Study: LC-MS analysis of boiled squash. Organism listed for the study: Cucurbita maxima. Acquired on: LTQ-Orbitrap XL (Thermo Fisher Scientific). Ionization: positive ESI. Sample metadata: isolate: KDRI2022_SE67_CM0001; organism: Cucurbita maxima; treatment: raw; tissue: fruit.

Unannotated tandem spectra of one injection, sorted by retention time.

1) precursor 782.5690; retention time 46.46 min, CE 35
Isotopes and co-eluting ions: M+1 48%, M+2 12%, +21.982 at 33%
447.235 163
500.566 231
502.452 999
503.551 224
520.424 779
597.702 221
599.482 98
643.432 107
650.362 142
692.797 104
707.121 71
708.351 80
709.502 76
721.273 993
722.642 217
723.451 140
737.594 132
752.247 125

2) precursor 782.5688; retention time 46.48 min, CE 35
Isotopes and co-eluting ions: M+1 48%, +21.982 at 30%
291.171 76
446.861 81
500.384 78
501.656 130
502.490 999
518.499 175
520.255 537
521.322 540
559.602 170
583.253 124
599.368 410
639.650 134
651.447 237
653.966 82
719.953 316
721.323 902
723.748 102
762.649 256

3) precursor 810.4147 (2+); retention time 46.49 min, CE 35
308.217 26
665.822 120
666.484 30
679.940 573
722.629 143
727.664 64
736.474 999
787.980 203
793.093 55
793.867 29
801.695 76
994.320 51
1065.423 96
1066.360 34
1164.496 246
1165.586 73
1221.480 120
1222.581 29

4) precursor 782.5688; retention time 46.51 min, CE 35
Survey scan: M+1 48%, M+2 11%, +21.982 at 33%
377.933 72
424.937 85
500.370 118
501.307 260
502.384 999
503.401 279
513.669 67
518.444 110
520.397 767
521.369 112
597.506 171
609.437 86
682.067 68
697.590 131
720.168 132
721.303 661
723.336 108
738.839 61

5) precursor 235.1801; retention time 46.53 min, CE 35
86.024 999
87.102 59

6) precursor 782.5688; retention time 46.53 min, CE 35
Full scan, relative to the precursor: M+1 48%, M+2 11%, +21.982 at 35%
500.159 175
502.350 803
503.451 100
519.686 192
520.289 446
520.899 78
521.536 186
571.007 98
597.216 104
638.048 86
639.636 84
646.235 80
651.518 177
693.717 190
720.096 168
721.407 999
722.755 149
739.450 83

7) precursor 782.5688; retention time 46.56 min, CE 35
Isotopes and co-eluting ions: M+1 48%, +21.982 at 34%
500.189 112
502.464 905
503.544 115
504.477 77
518.535 118
519.882 162
520.607 226
521.279 58
524.419 69
573.423 81
597.397 149
599.247 146
694.128 62
708.372 51
721.341 999
722.479 266
724.826 57
764.385 69

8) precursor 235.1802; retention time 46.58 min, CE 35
86.060 999
87.053 54

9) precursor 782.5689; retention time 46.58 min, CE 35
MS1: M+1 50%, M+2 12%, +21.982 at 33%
427.153 126
459.151 150
502.327 806
520.307 762
521.293 151
548.174 247
588.185 128
649.223 125
651.444 155
707.707 146
709.336 157
720.827 255
721.505 999
722.459 147
723.312 159
753.505 164
764.065 220
772.554 245

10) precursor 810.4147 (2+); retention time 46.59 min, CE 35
665.782 129
666.510 34
679.745 400
680.378 149
722.435 128
727.708 66
735.881 65
736.482 999
787.982 189
792.984 91
801.300 35
801.958 41
994.261 67
1065.454 126
1164.444 256
1165.484 54
1221.450 104
1222.560 47

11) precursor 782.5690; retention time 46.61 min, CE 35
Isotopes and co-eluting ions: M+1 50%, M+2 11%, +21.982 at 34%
346.269 89
386.476 77
443.394 89
500.476 242
501.179 117
502.435 797
503.330 201
518.269 94
519.306 79
520.282 552
521.439 217
599.674 100
651.722 190
654.314 74
708.173 240
721.223 999
722.296 147
765.400 122

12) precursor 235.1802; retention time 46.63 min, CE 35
85.982 999
87.032 55
